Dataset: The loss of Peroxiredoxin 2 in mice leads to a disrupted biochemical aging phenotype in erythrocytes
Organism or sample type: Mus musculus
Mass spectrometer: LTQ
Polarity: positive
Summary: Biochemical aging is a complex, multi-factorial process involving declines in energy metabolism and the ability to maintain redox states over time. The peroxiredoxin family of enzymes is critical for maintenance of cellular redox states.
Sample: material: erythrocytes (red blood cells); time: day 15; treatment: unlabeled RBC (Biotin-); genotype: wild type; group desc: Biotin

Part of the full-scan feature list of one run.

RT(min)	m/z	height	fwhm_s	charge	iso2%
5.69	321.3	2.5e4	3	-	-
5.69	862.4	2.2e4	3	-	-
5.69	874.8	2.0e4	3	-	-
5.69	635.6	1.4e4	6	-	-
5.69	669.3	1.3e4	4	-	-
5.69	738.6	1.2e4	3	-	-
5.70	770.6	8.0e4	4	1	-
5.70	830.5	7.1e4	5	1	-
5.70	482.2	6.2e4	4	1	-
5.70	835.6	6.1e4	6	-	-
5.70	846.6	5.7e4	3	1	-
5.70	787.6	5.5e4	4	1	-
5.70	844.7	4.3e4	2	-	-
5.70	721.7	4.0e4	5	-	-
5.70	672.7	3.3e4	5	-	-
5.70	748.5	2.9e4	4	-	-
5.70	339.2	2.6e4	6	-	-
5.70	876.5	2.5e4	8	-	-
5.70	508.4	2.3e4	3	-	-
5.70	926.6	2.0e4	4	-	-
5.70	677.6	2.0e4	5	-	-
5.70	907.8	1.9e4	5	-	-
5.70	662.4	1.8e4	2	-	-
5.70	573.5	1.7e4	5	-	-
5.70	649.4	1.6e4	8	-	-
5.70	633.5	1.4e4	4	-	-
5.70	890.8	1.3e4	4	-	-
5.70	670.7	4.9e4	3	1	-
5.70	434.4	3.8e4	5	-	-
5.70	509.5	2.9e4	7	-	-
5.70	487.5	2.7e4	5	-	-
5.70	866.8	2.5e4	3	-	-
5.70	749.5	2.4e4	6	-	-
5.70	381.3	2.3e4	5	-	-
5.70	843.6	1.3e4	2	-	-
5.71	346.2	5.1e4	2	-	-
5.71	860.6	4.0e4	5	1	-
5.71	851.8	3.2e4	4	-	-
5.71	730.5	2.9e4	5	-	-
5.71	920.4	2.7e4	2	-	-
